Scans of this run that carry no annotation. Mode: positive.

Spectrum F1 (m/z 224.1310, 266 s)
73.0870 37
109.0677 25
109.1049 36
116.9755 21
120.9523 21
122.9524 25
131.0257 22
134.9365 22
138.9634 24
139.9837 17
150.0938 21
154.9568 24
156.9740 28
174.9843 100
184.9671 17
187.9016 34
195.0845 20
196.0893 21
198.9481 7
201.0760 25
214.9270 18
224.1272 27

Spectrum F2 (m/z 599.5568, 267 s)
62.9832 16
140.1432 28
145.9830 12
219.0372 12
265.0676 12
312.8776 21
358.8162 16
376.8010 14
391.2747 16
405.9089 14
414.8759 16
438.1845 13
438.7888 12
440.1616 12
451.3474 16
457.8571 14
460.4294 12
487.4154 12
553.3152 14
591.7902 13
597.3225 12
599.5486 100

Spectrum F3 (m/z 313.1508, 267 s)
98.0568 74
127.0758 59
144.0672 79
167.0154 72
175.1343 57
187.0133 71
210.1019 100
220.9620 74
229.0645 78
229.1157 53
230.1320 98
238.8883 76
240.8920 74
249.1069 95
254.1584 79
255.1588 76
256.8849 59
268.9083 67
276.9041 76
288.2188 60
294.9161 67
297.1637 86

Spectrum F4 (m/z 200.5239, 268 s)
103.0621 23
106.9910 54
110.0715 30
114.9520 23
116.9822 31
120.9543 28
127.1407 27
138.9586 22
140.1412 29
140.9408 28
140.9557 24
157.9584 25
158.9696 57
159.0664 25
171.1304 38
176.9814 100
177.9759 28
179.1187 30
183.0874 23
186.1269 25
188.1471 30
192.9993 27

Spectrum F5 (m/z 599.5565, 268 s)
153.0867 34
181.0838 33
213.0807 42
226.8735 30
229.0220 29
279.0877 29
298.8573 24
348.2702 31
386.7834 24
419.2287 28
420.1298 33
424.0348 29
426.7482 35
460.4087 100
461.0819 37
463.7312 45
474.0746 24
474.8203 26
475.1934 28
535.8513 29
546.9192 24
580.3366 24

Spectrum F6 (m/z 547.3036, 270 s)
155.0481 59
184.0904 43
198.1168 48
213.1067 53
214.0870 42
219.1075 45
240.1138 48
257.1621 44
261.2380 42
274.2153 100
280.9594 45
285.2357 42
359.1474 51
363.2514 43
376.2734 64
386.9789 45
393.3003 51
440.8417 43
445.2413 45
458.8236 64
474.2363 47
483.4198 48

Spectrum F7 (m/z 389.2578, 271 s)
122.9807 11
126.0231 16
133.0814 12
149.0191 12
149.0939 12
155.0678 11
159.1189 12
177.0857 15
201.0500 14
207.1375 13
268.9272 12
296.8576 11
311.0734 13
318.8654 15
329.8951 15
347.1674 11
350.3565 11
358.3630 15
359.2527 12
372.2011 13
387.2330 14
389.2528 100

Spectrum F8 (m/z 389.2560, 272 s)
111.0423 7
121.0987 7
155.0703 7
165.0813 7
197.1325 7
205.8819 8
241.1943 7
252.9123 7
262.1361 7
263.0166 8
289.1718 7
302.9931 9
303.9744 7
305.8789 7
310.9015 7
320.8949 7
335.1395 7
335.2197 7
346.0522 7
372.7083 9
387.2286 8
389.2509 100

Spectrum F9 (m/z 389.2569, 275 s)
105.0007 40
137.8604 41
144.0749 32
149.0209 77
189.0517 36
222.1674 46
237.0887 41
246.1280 37
246.8655 43
251.1557 35
256.8877 41
277.2585 46
293.0705 39
305.0234 48
308.1250 33
315.8909 37
321.3834 47
331.1872 33
342.9124 39
352.1436 41
366.8947 36
387.2420 100

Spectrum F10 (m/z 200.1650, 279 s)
96.9380 32
106.9884 42
114.9565 34
115.0653 33
116.9746 41
119.1010 36
122.9427 47
136.0786 34
138.9447 49
139.0315 46
140.9617 100
141.0476 37
147.0964 39
156.9628 62
157.9990 42
158.9610 37
164.9512 36
174.9794 39
176.9819 73
179.9742 32
184.9676 37
194.9065 34

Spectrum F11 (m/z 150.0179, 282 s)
94.0700 48
100.9596 36
104.0100 50
106.0640 39
116.9295 100
120.0390 42
134.9433 52
135.9300 11

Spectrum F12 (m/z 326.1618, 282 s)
98.0581 70
110.0569 68
135.0497 67
144.0668 81
179.0569 72
215.0903 67
215.1107 65
232.0017 64
236.8929 74
237.1263 64
245.8724 78
250.1225 100
251.1245 83
259.1292 65
286.0906 74
290.1141 67
298.1732 68
305.9945 67
307.2352 72
310.2568 65
313.1980 65
321.1806 67

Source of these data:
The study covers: Acropora, Porites
Mass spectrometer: maXis
Preparation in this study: Tissue discs extracted in 70% methanol/30% water; Bruker maXis qTOF, water-acetonitrile gradient with 0.1% formic acid, 0.5 ml/min, positive mode data-dependent MS/MS.
Study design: Coral holobionts on remote reef islands were sampled along transects across the interface with competing algae or other corals. Samples A to E run from coral, through the interaction zone, into the competitor. The study tests how self versus non-self interactions change the coral metabolome.
Sample: method: maXis qTOF positive mode; extract: 70% methanol; material: coral or algae tissue disc; transect sample: A; setting: Malden island
Dataset: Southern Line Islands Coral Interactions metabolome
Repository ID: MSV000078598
